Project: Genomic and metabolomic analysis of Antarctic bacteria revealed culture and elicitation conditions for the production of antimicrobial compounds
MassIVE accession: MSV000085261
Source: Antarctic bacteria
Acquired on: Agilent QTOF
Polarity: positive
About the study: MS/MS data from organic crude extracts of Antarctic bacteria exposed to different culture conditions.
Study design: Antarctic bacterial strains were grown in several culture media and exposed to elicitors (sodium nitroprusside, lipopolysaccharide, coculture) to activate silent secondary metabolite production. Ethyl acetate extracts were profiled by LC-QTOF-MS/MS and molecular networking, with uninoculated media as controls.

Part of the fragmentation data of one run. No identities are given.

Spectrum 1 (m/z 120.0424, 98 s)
```
51.0217 : 12
64.9487 : 7
65.0401 : 100
66.0407 : 12
67.0294 : 41
77.0402 : 6
```

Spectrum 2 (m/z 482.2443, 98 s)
```
158.0511 : 5
218.0918 : 5
232.1358 : 6
240.0184 : 4
337.1483 : 4
394.2279 : 4
420.2489 : 65
421.2530 : 4
422.2608 : 7
467.3095 : 4
482.2510 : 100
```

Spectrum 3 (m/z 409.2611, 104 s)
```
57.0322 : 34
81.0675 : 18
83.0832 : 8
95.0837 : 17
99.0974 : 30
145.1001 : 10
151.0442 : 100
152.0416 : 32
170.1105 : 22
175.1065 : 4
204.0776 : 19
211.0637 : 23
227.0990 : 20
263.2213 : 14
289.2023 : 12
306.2399 : 14
328.2193 : 13
331.2112 : 5
366.2365 : 8
```

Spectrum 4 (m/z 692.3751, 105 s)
```
127.0365 : 1
166.0712 : 1
275.1694 : 1
333.0196 : 1
360.1848 : 1
494.2619 : 1
496.8713 : 1
506.2694 : 1
577.3268 : 1
604.3361 : 1
605.3770 : 1
621.3403 : 1
622.3552 : 1
624.0558 : 1
648.3544 : 1
649.3569 : 2
657.4072 : 1
664.7672 : 1
674.3727 : 1
675.4724 : 1
692.3848 : 100
```

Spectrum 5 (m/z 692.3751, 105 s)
```
217.1181 : 29
264.1654 : 17
292.1913 : 27
299.1780 : 17
331.1546 : 26
363.1793 : 28
363.2039 : 21
380.2053 : 32
432.2569 : 20
445.2224 : 19
464.2581 : 19
473.3041 : 19
493.2868 : 19
494.2740 : 18
520.2759 : 17
533.3156 : 19
559.3265 : 23
559.3740 : 24
579.3296 : 25
603.3224 : 22
607.3327 : 17
621.3433 : 100
622.3552 : 34
630.3541 : 18
648.3607 : 28
648.3936 : 27
649.3661 : 22
674.3795 : 59
```

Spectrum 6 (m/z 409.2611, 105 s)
```
175.1072 : 5
195.1184 : 2
227.1394 : 4
236.1534 : 3
251.1290 : 2
268.1037 : 8
275.1555 : 14
281.1940 : 2
285.1755 : 2
317.1724 : 2
329.6897 : 3
339.2255 : 4
375.1333 : 6
391.2497 : 3
393.2773 : 15
395.2928 : 4
409.2638 : 100
```

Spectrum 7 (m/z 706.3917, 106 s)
```
141.0698 : 1
417.4003 : 1
430.1695 : 1
587.3420 : 1
663.3835 : 1
682.3709 : 1
706.4006 : 100
```

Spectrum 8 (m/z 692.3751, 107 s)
```
154.0828 : 4
251.1779 : 4
288.1511 : 2
391.2592 : 3
494.2827 : 2
541.3605 : 4
560.2833 : 2
678.3317 : 4
689.5586 : 1
692.3831 : 100
```

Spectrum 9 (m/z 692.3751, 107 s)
```
121.0460 : 11
160.0522 : 18
186.0732 : 11
242.1259 : 15
246.0687 : 12
247.1496 : 22
249.0756 : 11
249.1075 : 11
288.1190 : 13
293.2218 : 21
321.1695 : 12
375.1918 : 12
395.0941 : 11
406.2303 : 11
515.3325 : 19
538.2811 : 12
549.3652 : 14
550.2853 : 12
577.3190 : 19
603.3381 : 12
603.3724 : 24
621.3457 : 13
622.3507 : 14
631.3339 : 11
674.3565 : 16
675.2438 : 16
676.3303 : 12
692.3839 : 100
```

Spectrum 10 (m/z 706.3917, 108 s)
```
183.0800 : 1
205.8932 : 2
220.0558 : 1
688.3696 : 1
706.3998 : 100
```

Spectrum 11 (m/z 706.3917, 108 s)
```
127.0724 : 1
166.0798 : 1
318.1676 : 1
350.1996 : 1
376.2206 : 1
408.2577 : 1
448.2719 : 1
594.3074 : 1
597.0997 : 1
602.2475 : 1
618.3242 : 1
662.3679 : 1
672.3339 : 1
688.3807 : 1
690.4116 : 1
691.4390 : 1
702.0078 : 1
703.1349 : 1
706.4009 : 100
```

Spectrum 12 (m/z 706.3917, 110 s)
```
308.1795 : 1
341.1595 : 2
460.1201 : 1
463.0918 : 1
527.8701 : 2
533.3290 : 3
644.3533 : 1
645.2848 : 1
662.3826 : 2
688.9686 : 1
706.3995 : 100
```

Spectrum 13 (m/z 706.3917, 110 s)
```
139.0648 : 3
222.1331 : 3
228.9879 : 4
281.1404 : 4
328.1417 : 4
352.1813 : 3
366.1967 : 3
404.1683 : 3
406.1870 : 4
436.1920 : 3
448.2766 : 4
461.2718 : 3
467.2399 : 5
468.2478 : 3
493.2249 : 4
493.2481 : 4
561.3186 : 3
591.3625 : 7
593.3190 : 3
618.3356 : 4
618.3697 : 4
635.3732 : 8
636.3545 : 6
662.3768 : 14
662.4120 : 5
664.3643 : 3
678.3699 : 11
706.4005 : 100
```

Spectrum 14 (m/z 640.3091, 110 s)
```
71.0483 : 38
95.0867 : 14
197.0799 : 12
215.0883 : 20
216.0924 : 7
233.1024 : 46
234.1072 : 9
245.2334 : 7
247.1140 : 11
248.1149 : 6
249.1234 : 7
257.0722 : 9
257.1003 : 9
285.1322 : 19
285.1526 : 12
286.1295 : 7
303.1403 : 100
304.1508 : 10
317.1547 : 13
318.1839 : 5
332.1696 : 10
373.1849 : 13
374.1826 : 12
420.3217 : 6
431.2387 : 7
623.3229 : 6
624.3824 : 12
640.3144 : 52
```

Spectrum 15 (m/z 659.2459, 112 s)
```
69.0365 : 1
81.0330 : 1
109.0665 : 1
127.0340 : 1
211.2071 : 1
385.1557 : 1
393.1489 : 1
445.1753 : 1
489.2289 : 1
571.1893 : 1
572.2011 : 1
573.0732 : 1
599.2582 : 1
645.3478 : 1
659.2543 : 100
```

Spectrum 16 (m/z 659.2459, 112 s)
```
69.0343 : 6
71.0516 : 35
81.0326 : 17
97.0289 : 17
99.0420 : 8
109.0276 : 9
125.0197 : 9
127.0414 : 31
143.0350 : 5
145.0503 : 10
164.9316 : 9
189.0584 : 6
209.0327 : 8
242.0779 : 10
255.1738 : 6
258.1000 : 14
297.0937 : 10
315.0962 : 7
343.1291 : 4
381.1159 : 5
385.1587 : 10
441.1290 : 8
442.1499 : 5
513.2028 : 7
515.1596 : 7
571.1975 : 22
599.2336 : 10
659.2505 : 100
```

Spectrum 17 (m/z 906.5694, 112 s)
```
892.4497 : 1
906.5815 : 100
```

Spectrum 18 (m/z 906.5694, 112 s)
```
906.5809 : 100
```

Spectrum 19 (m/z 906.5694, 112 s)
```
120.0418 : 1
878.5703 : 1
878.5945 : 1
879.5793 : 1
906.5803 : 100
```

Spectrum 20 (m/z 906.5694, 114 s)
```
86.0953 : 1
323.2010 : 1
586.3847 : 1
595.3898 : 1
874.6243 : 1
906.5795 : 100
```

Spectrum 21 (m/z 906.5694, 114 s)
```
89.0589 : 2
169.1568 : 1
263.0771 : 1
323.1949 : 1
474.2469 : 1
482.2972 : 1
581.3132 : 1
627.1531 : 1
651.2061 : 1
663.4427 : 1
675.4238 : 1
727.5845 : 1
765.5066 : 1
773.4733 : 1
777.5027 : 1
797.4920 : 1
878.5851 : 1
888.5805 : 1
897.3317 : 1
903.3575 : 1
906.5810 : 100
```

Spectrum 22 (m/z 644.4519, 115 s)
```
84.0904 : 1
89.0558 : 4
133.0883 : 7
134.0852 : 3
151.1448 : 1
169.1578 : 6
170.1577 : 4
177.1129 : 5
213.1815 : 2
214.1824 : 2
255.1931 : 1
259.2093 : 3
309.1982 : 3
389.2782 : 1
395.8948 : 1
459.2590 : 2
566.3127 : 1
583.3911 : 1
610.4232 : 3
627.4266 : 8
628.4112 : 1
641.5903 : 1
644.4575 : 100
```

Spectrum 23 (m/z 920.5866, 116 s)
```
921.0062 : 100
```

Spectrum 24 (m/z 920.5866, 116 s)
```
921.0057 : 100
```

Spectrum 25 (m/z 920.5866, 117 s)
```
892.9824 : 100
```

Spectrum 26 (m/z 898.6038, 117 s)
```
84.0678 : 92
274.3416 : 100
```

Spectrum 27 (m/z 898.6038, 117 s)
```
72.0636 : 23
84.0663 : 25
86.0848 : 39
129.1037 : 35
182.1568 : 25
228.2072 : 27
230.2863 : 26
274.3363 : 100
342.3118 : 23
374.3607 : 37
```

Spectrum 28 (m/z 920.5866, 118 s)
```
263.2385 : 100
651.6781 : 39
669.7107 : 47
696.7132 : 76
```

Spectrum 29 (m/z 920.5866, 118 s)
```
395.3390 : 27
434.4090 : 51
494.4822 : 28
557.5648 : 25
698.2570 : 39
745.8212 : 72
772.8397 : 27
779.8399 : 23
780.8445 : 23
810.8469 : 23
810.8878 : 74
892.9869 : 100
893.9961 : 34
894.9745 : 25
918.6018 : 38
```

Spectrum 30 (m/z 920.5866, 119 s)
```
807.9252 : 67
859.8788 : 71
891.8156 : 100
893.0261 : 65
915.8160 : 53
916.7479 : 70
```

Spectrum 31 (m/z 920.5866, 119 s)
```
834.4421 : 100
915.4706 : 78
916.7366 : 48
```

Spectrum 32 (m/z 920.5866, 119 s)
```
176.0940 : 100
240.1790 : 32
263.2547 : 35
317.9178 : 37
391.3811 : 46
436.4375 : 24
445.4215 : 84
549.5793 : 38
632.6859 : 95
678.2518 : 54
745.7399 : 44
779.8269 : 40
809.8632 : 60
810.8571 : 41
896.2548 : 27
902.8405 : 73
906.5202 : 33
916.1825 : 37
```

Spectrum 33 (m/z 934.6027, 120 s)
```
935.0330 : 100
```

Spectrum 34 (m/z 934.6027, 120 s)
```
907.0264 : 100
```

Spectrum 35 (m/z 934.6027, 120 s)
```
793.8683 : 61
823.9092 : 56
907.0208 : 100
908.0123 : 83
```

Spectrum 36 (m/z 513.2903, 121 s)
```
100.0311 : 19
121.0964 : 10
142.0580 : 27
143.0953 : 19
154.0635 : 33
155.0949 : 17
253.2470 : 47
263.2397 : 17
278.2592 : 9
279.2725 : 10
281.2567 : 18
282.2646 : 11
323.2902 : 27
376.3321 : 12
386.3336 : 44
387.3320 : 14
394.3629 : 9
404.3512 : 59
405.3511 : 39
422.3701 : 100
423.3703 : 52
460.3960 : 16
466.4217 : 10
477.4356 : 16
478.4370 : 21
495.4588 : 45
496.4648 : 28
498.3381 : 10
```

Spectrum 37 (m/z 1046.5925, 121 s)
```
56.9929 : 12
515.4298 : 11
533.4682 : 20
534.4547 : 22
534.8111 : 18
535.4699 : 100
536.4732 : 25
537.4843 : 19
682.1653 : 11
729.7126 : 23
888.9106 : 12
```

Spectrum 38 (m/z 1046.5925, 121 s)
```
138.0597 : 11
533.4757 : 4
534.4718 : 5
535.4735 : 100
536.4727 : 23
536.4964 : 18
537.4735 : 4
946.9520 : 5
```

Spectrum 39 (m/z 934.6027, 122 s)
```
267.1072 : 1
906.6240 : 1
930.3065 : 1
934.6121 : 100
```

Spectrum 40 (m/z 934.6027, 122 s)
```
681.4319 : 1
690.4587 : 1
721.4332 : 1
928.8621 : 1
934.6154 : 100
```

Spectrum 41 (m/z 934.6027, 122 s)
```
292.1970 : 1
400.2377 : 1
571.3494 : 1
573.3536 : 1
574.3732 : 1
622.3541 : 1
674.4441 : 1
720.4356 : 1
759.5399 : 1
762.4811 : 1
767.5174 : 1
823.5360 : 1
834.0102 : 1
836.3990 : 1
900.8973 : 1
906.6039 : 2
907.5931 : 1
929.5156 : 1
934.6133 : 100
```

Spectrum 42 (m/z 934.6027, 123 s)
```
107.0507 : 2
169.1302 : 2
322.3116 : 1
387.2552 : 1
621.6821 : 2
793.5320 : 1
822.0726 : 2
867.4598 : 1
917.4717 : 1
934.6085 : 100
```

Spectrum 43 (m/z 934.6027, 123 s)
```
299.2498 : 4
425.1996 : 5
823.5370 : 1
929.5082 : 1
934.6109 : 100
```

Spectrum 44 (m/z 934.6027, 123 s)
```
238.9697 : 1
286.3111 : 1
427.1474 : 1
469.1370 : 4
522.2889 : 2
532.2327 : 1
609.2358 : 1
609.4069 : 3
680.4789 : 1
844.4244 : 3
893.7578 : 1
904.2809 : 1
907.6008 : 2
916.5769 : 1
932.5847 : 1
934.6021 : 100
```

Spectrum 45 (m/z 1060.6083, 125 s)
```
398.2341 : 1
467.9930 : 1
533.2712 : 1
534.2487 : 1
918.4897 : 1
1060.6222 : 100
```

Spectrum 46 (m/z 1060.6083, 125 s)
```
280.9558 : 1
290.1416 : 1
533.2556 : 1
535.2772 : 1
550.2766 : 1
551.2180 : 1
551.2909 : 1
919.6008 : 1
1016.5784 : 1
1032.6372 : 1
1033.4414 : 1
1055.1957 : 1
1060.6237 : 100
```

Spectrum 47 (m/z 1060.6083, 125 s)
```
107.9685 : 2
322.1692 : 1
434.9027 : 1
534.2537 : 1
549.2509 : 1
550.2609 : 2
561.3738 : 1
706.8588 : 1
988.5772 : 1
998.5746 : 1
1016.5798 : 1
1017.5837 : 1
1024.5076 : 1
1032.6183 : 1
1054.9825 : 1
1060.6189 : 100
```

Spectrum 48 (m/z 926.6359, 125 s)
```
84.0766 : 3
193.1679 : 1
243.0322 : 1
256.2015 : 1
333.1972 : 1
813.5742 : 1
922.2872 : 1
923.9890 : 1
926.6450 : 100
```

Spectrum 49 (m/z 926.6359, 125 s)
```
122.0320 : 3
143.1119 : 6
199.9133 : 1
216.9295 : 2
266.1828 : 2
425.3205 : 1
506.0789 : 2
529.2225 : 2
530.3608 : 2
700.4612 : 1
898.6747 : 1
921.7939 : 1
922.4661 : 1
926.6465 : 100
```

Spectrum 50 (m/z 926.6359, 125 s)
```
86.1006 : 100
98.0969 : 82
99.1003 : 42
129.1006 : 88
143.1189 : 85
169.1623 : 65
199.1431 : 45
227.1728 : 93
294.2115 : 57
298.2106 : 92
312.2283 : 66
327.2533 : 44
374.2467 : 44
380.2789 : 46
445.2780 : 50
516.3587 : 53
524.3826 : 50
553.4054 : 56
657.4368 : 46
671.4505 : 93
672.4775 : 43
700.4706 : 45
785.5638 : 53
813.5579 : 40
814.5684 : 43
854.6268 : 43
898.6506 : 81
899.6501 : 57
```

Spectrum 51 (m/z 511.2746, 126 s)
```
119.0859 : 2
121.0269 : 2
126.0153 : 2
137.0252 : 1
164.0354 : 2
201.1000 : 1
201.1594 : 1
227.1504 : 1
231.1722 : 1
232.0551 : 1
245.0891 : 1
279.1787 : 1
295.2195 : 1
298.1001 : 1
363.2073 : 2
385.1945 : 1
405.2205 : 1
420.2161 : 2
422.2354 : 2
438.2227 : 4
475.2588 : 3
476.2657 : 2
477.2704 : 1
493.2712 : 16
494.2724 : 10
495.2844 : 3
496.2879 : 1
511.2809 : 100
```
